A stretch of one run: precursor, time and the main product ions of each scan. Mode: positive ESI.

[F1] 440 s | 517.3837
very strong, > 50 % | 517.3865
weak, ≤ 5 % | 89.0605, 133.0910, 144.0809, 177.1193, 296.2062, 514.3253, 514.8223, 515.3273, 515.3702

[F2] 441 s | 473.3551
very strong, > 50 % | 473.3602
weak, ≤ 5 % | 89.0619, 133.0904, 163.0810, 177.0608, 207.0622, 251.0903, 277.1038, 450.3001, 471.3414

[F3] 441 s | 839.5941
very strong, > 50 % | 839.5944
weak, ≤ 5 % | 133.0894, 177.1182, 835.6460, 837.5829

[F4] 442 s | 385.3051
very strong, > 50 % | 385.3044
medium, 5–20 % | 207.0609, 277.1049, 362.2450
weak, ≤ 5 % | 189.0507, 233.0746, 251.0871, 252.0900, 321.1332, 362.7472

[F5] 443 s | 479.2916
very strong, > 50 % | 219.0124
strong, 20–50 % | 137.0038
medium, 5–20 % | 133.0887, 191.0159, 201.0008, 220.0154, 237.0243, 275.0753, 293.0880, 349.1534

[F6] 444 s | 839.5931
very strong, > 50 % | 839.5944
weak, ≤ 5 % | 133.0909, 501.2763, 836.6419, 837.5791

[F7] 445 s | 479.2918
very strong, > 50 % | 219.0122
strong, 20–50 % | 137.0032
medium, 5–20 % | 89.0616, 133.0905, 191.0174, 201.0017, 220.0159, 293.0884, 349.1506, 477.3334

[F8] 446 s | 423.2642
very strong, > 50 % | 180.9954
strong, 20–50 % | 152.9995, 162.9843
medium, 5–20 % | 134.9882, 181.9993, 199.0065
weak, ≤ 5 % | 237.0605

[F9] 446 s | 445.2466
very strong, > 50 % | 443.3483
strong, 20–50 % | 445.2465
medium, 5–20 % | 179.0737, 259.0427, 315.1071, 333.1180, 389.1826
weak, ≤ 5 % | 343.1762, 390.1873

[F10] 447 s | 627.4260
very strong, > 50 % | 325.2093
medium, 5–20 % | 326.2126, 624.0504
weak, ≤ 5 % | 133.0896, 327.2154, 591.3997

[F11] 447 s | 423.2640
very strong, > 50 % | 180.9953
strong, 20–50 % | 152.9993, 162.9841
medium, 5–20 % | 134.9879, 199.0066
weak, ≤ 5 % | 181.9990, 237.0598

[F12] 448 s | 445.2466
very strong, > 50 % | 443.3481
strong, 20–50 % | 445.2464
medium, 5–20 % | 179.0736, 259.0428, 315.1071, 389.1823
weak, ≤ 5 % | 333.1179

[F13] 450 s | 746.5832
very strong, > 50 % | 445.2457
strong, 20–50 % | 446.2502
medium, 5–20 % | 133.0896, 177.1176, 389.1807, 746.5863
weak, ≤ 5 % | 89.0617, 183.2175, 315.1077, 729.5554

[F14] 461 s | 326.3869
very strong, > 50 % | 326.3871
medium, 5–20 % | 186.2268
weak, ≤ 5 % | 85.1026, 184.2106, 187.2309

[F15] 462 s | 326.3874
very strong, > 50 % | 326.3870
strong, 20–50 % | 186.2271
weak, ≤ 5 % | 184.2124, 187.2289

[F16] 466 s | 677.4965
very strong, > 50 % | 677.4974
strong, 20–50 % | 365.1459
medium, 5–20 % | 337.1145
weak, ≤ 5 % | 133.0894, 243.1018, 338.1165, 366.1451, 631.4055, 675.4766

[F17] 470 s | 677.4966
very strong, > 50 % | 677.4965
strong, 20–50 % | 337.1144, 365.1454
medium, 5–20 % | 366.1501
weak, ≤ 5 % | 133.0897, 338.1139, 367.1785, 674.4252, 675.4609

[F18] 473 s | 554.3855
very strong, > 50 % | 554.3839
weak, ≤ 5 % | 133.0900, 177.1195, 327.2196, 447.3074, 551.3073, 551.3719, 551.8782, 552.3757

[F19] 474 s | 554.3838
very strong, > 50 % | 554.3845
medium, 5–20 % | 551.3743
weak, ≤ 5 % | 133.0949, 149.0656, 551.3019, 551.6335, 551.8721, 552.3537

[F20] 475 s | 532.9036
very strong, > 50 % | 531.3998
medium, 5–20 % | 79.0656, 87.0464, 117.0918, 175.1365, 530.3885

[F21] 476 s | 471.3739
very strong, > 50 % | 471.3759
medium, 5–20 % | 113.0258, 437.3491, 453.3436, 455.3589, 469.3479
weak, ≤ 5 % | 189.1172, 195.0769

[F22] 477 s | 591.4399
very strong, > 50 % | 411.3725
strong, 20–50 % | 412.3759, 589.4423
weak, ≤ 5 % | 413.3806, 429.3836, 591.4466

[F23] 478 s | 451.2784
very strong, > 50 % | 449.3136
strong, 20–50 % | 451.2766
weak, ≤ 5 % | 147.1210

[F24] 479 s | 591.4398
very strong, > 50 % | 411.3727, 589.4424
strong, 20–50 % | 412.3763
medium, 5–20 % | 429.3842
weak, ≤ 5 % | 413.3771, 591.4377

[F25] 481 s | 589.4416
very strong, > 50 % | 589.4418
strong, 20–50 % | 411.3727
medium, 5–20 % | 412.3759
weak, ≤ 5 % | 393.3639, 429.3862, 587.3069, 587.4073

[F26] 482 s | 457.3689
very strong, > 50 % | 421.3559, 455.3617
strong, 20–50 % | 422.3618, 439.3674
medium, 5–20 % | 123.1192, 135.1188, 149.1375, 193.1635, 437.3533, 438.3650

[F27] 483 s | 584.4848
very strong, > 50 % | 89.0601, 133.0891, 177.1155, 395.2148
strong, 20–50 % | 85.1019, 371.2320, 558.0276, 567.4594, 581.3840, 582.4051

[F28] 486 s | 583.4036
very strong, > 50 % | 583.4050
weak, ≤ 5 % | 89.0620, 133.0872, 175.1390, 176.1452, 580.3966, 580.6841, 580.8984, 581.3500, 581.4045

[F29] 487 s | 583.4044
very strong, > 50 % | 583.4050
weak, ≤ 5 % | 117.0945, 157.1084, 331.2213, 447.3133, 580.3925, 581.3171, 581.3839

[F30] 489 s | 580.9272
very strong, > 50 % | 117.0955, 295.0882, 407.2271, 447.3021, 505.3493, 563.3884, 579.3484, 579.4005

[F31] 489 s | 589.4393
very strong, > 50 % | 589.4419
medium, 5–20 % | 411.3704
weak, ≤ 5 % | 175.0753, 412.3752, 586.3718, 587.3079, 587.3699, 587.4177

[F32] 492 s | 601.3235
very strong, > 50 % | 601.3239
strong, 20–50 % | 315.1043
medium, 5–20 % | 179.0718, 259.0408, 316.1078, 471.1866, 499.2533, 527.2486, 545.2600
weak, ≤ 5 % | 501.2689

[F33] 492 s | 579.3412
very strong, > 50 % | 263.0013
strong, 20–50 % | 180.9940, 235.0055, 244.9901
medium, 5–20 % | 216.9943, 219.0096, 237.0584, 264.0053, 319.0649, 449.2040

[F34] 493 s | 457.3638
very strong, > 50 % | 457.3607
strong, 20–50 % | 199.0285
medium, 5–20 % | 127.0393, 455.3592
weak, ≤ 5 % | 153.0236, 171.0329, 217.0406, 421.3602, 437.3498, 439.3656

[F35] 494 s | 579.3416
very strong, > 50 % | 263.0013
strong, 20–50 % | 180.9938, 235.0057
medium, 5–20 % | 199.0050, 216.9939, 219.0104, 237.0580, 244.9895, 264.0046, 319.0649

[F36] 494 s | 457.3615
very strong, > 50 % | 457.3608
medium, 5–20 % | 127.0427, 153.0213, 199.0283
weak, ≤ 5 % | 95.0859, 171.0346, 189.1651, 217.0371, 421.3550, 455.3581

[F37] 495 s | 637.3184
very strong, > 50 % | 581.2559
strong, 20–50 % | 337.0313, 393.0956, 525.1911, 582.2576, 637.3185
medium, 5–20 % | 147.1197, 394.0970, 526.1915, 583.2621

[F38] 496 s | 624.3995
very strong, > 50 % | 622.0406
medium, 5–20 % | 540.0169
weak, ≤ 5 % | 476.0036, 477.9993, 558.0282

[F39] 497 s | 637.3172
very strong, > 50 % | 581.2535
strong, 20–50 % | 337.0309, 393.0947, 525.1901, 582.2571, 637.3173
medium, 5–20 % | 147.1194, 469.1277, 526.1957, 583.2614

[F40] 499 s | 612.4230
very strong, > 50 % | 612.4247
weak, ≤ 5 % | 175.1350, 180.9922, 259.0405, 269.1378, 283.2688, 315.1053, 331.1036, 609.3475, 610.4117

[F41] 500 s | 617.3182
very strong, > 50 % | 540.0165, 617.3179
strong, 20–50 % | 269.1415, 315.1046, 477.9992, 558.0288
medium, 5–20 % | 259.0402, 393.9780, 476.0036, 561.2532

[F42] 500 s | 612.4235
very strong, > 50 % | 612.4262
weak, ≤ 5 % | 117.0951, 180.9912, 209.0618, 283.2641, 315.1000, 417.2471, 609.3446, 609.4148, 609.9297

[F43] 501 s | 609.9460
very strong, > 50 % | 117.0956, 180.9906, 209.0628, 283.2691, 417.2421, 607.4313
strong, 20–50 % | 331.2184, 505.3565, 563.3767, 608.3931

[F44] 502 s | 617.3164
very strong, > 50 % | 540.0164, 617.3176
strong, 20–50 % | 269.1419, 315.1022
medium, 5–20 % | 259.0395, 389.1762, 476.0037, 477.9993, 558.0258, 561.2565

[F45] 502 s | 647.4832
very strong, > 50 % | 337.1100, 647.4803
weak, ≤ 5 % | 338.1148, 519.2672, 644.4282, 645.3531, 645.4291

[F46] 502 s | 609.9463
very strong, > 50 % | 175.1396, 180.9920, 283.2702, 447.3066, 606.4192, 606.9183, 607.3873, 607.4251, 608.4226
strong, 20–50 % | 117.0921

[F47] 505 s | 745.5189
very strong, > 50 % | 745.5210
weak, ≤ 5 % | 309.2898, 310.2892, 311.2901, 742.5302, 743.4089, 743.5161, 743.5829

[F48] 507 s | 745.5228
very strong, > 50 % | 745.5205
weak, ≤ 5 % | 177.1153, 669.3927, 742.4738, 743.4333, 743.4957, 743.5610

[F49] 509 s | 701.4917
very strong, > 50 % | 701.4929
weak, ≤ 5 % | 365.1400, 698.4750, 699.4954, 699.9412

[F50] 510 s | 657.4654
very strong, > 50 % | 657.4659
weak, ≤ 5 % | 611.4165, 655.4446

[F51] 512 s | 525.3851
very strong, > 50 % | 525.3853
medium, 5–20 % | 522.6058, 523.6116
weak, ≤ 5 % | 523.3688

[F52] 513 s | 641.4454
very strong, > 50 % | 641.4445
weak, ≤ 5 % | 117.0933, 325.2021, 331.2146, 337.1141, 563.3840, 638.9346, 639.3775, 639.4196, 639.9015

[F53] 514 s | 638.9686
very strong, > 50 % | 117.0943, 309.2885
strong, 20–50 % | 175.1333, 233.1770, 310.2867, 325.2043, 337.1068, 338.1148, 635.4245, 637.4146

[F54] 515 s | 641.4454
very strong, > 50 % | 641.4434
weak, ≤ 5 % | 117.0940, 157.1080, 175.1372, 325.2077, 337.1120, 389.2582, 447.2961, 563.3894, 639.4119

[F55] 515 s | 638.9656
very strong, > 50 % | 115.0762, 175.1378, 309.2835, 325.2092, 337.1131, 389.2628, 447.2991, 505.3394, 621.4270, 637.4398

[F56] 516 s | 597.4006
very strong, > 50 % | 597.3994
medium, 5–20 % | 261.1376, 595.3541
weak, ≤ 5 % | 574.4006, 574.9028

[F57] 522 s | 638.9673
very strong, > 50 % | 325.2028, 337.1110, 637.3526
strong, 20–50 % | 115.0746, 117.0918, 445.2808, 447.2986, 563.3918, 635.4462, 636.4857

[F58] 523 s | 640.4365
very strong, > 50 % | 640.4351
medium, 5–20 % | 325.2054
weak, ≤ 5 % | 115.0806, 305.1666, 337.1106, 637.3268, 637.4485, 638.4210

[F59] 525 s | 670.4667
very strong, > 50 % | 670.4658
weak, ≤ 5 % | 115.0746, 117.0914, 175.1339, 365.1419, 389.2607, 667.4219, 667.5238, 668.4401, 668.5269

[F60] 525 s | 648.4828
very strong, > 50 % | 337.1107
medium, 5–20 % | 87.0453, 108.0874, 117.0918, 175.1362, 338.1107
weak, ≤ 5 % | 115.0765, 157.1223, 233.1848, 645.5005

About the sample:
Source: Homo sapiens
Mass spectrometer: maXis
Preparation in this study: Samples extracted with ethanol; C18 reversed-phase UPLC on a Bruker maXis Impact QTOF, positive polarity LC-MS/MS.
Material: skin swab
Method: C18 RP-UPLC maXis Impact positive mode
Clinical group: healthy late preterm infant
Accession: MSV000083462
